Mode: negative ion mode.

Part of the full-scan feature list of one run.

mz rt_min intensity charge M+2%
179.053 0.95 5.0e1 - -
145.062 0.95 3.4e1 - -
133.012 0.97 1.6e2 - -
115.003 0.97 9.2e1 - -
100.967 0.99 8.9e1 - -
214.904 1.00 4.1e1 - -
178.880 1.07 3.5e1 - -
216.900 1.11 4.1e1 - -
503.158 1.12 7.9e1 - -
210.901 1.12 3.5e1 - -
404.784 1.12 3.1e1 - -
215.904 1.12 2.7e1 - -
406.786 1.12 2.7e1 - -
156.895 1.17 4.5e1 - -
158.891 1.21 3.7e1 - -
146.896 1.22 2.5e1 - -
194.045 1.24 4.1e1 - -
210.041 1.26 4.5e2 1 -
106.979 1.26 1.8e2 - -
122.969 1.26 3.8e1 - -
159.892 1.29 5.8e1 - -
172.989 1.33 6.3e1 - -
160.891 1.34 6.0e1 - -
161.892 1.34 4.7e1 - -
164.893 1.34 4.6e1 - -
167.019 1.34 2.9e1 - -
248.937 1.38 4.9e1 - -
306.074 1.43 3.1e2 - -
361.999 1.43 8.0e1 - -
254.075 1.43 5.2e1 - -
431.950 1.43 3.8e1 - -
338.064 1.43 2.8e1 - -
272.086 1.45 1.6e2 - -
361.995 1.45 1.2e2 - -
669.073 1.45 1.0e2 - -
541.051 1.45 6.9e1 - -
551.010 1.45 6.3e1 - -
359.994 1.45 5.7e1 - -
358.985 1.45 5.5e1 - -
452.132 1.45 4.4e1 - -
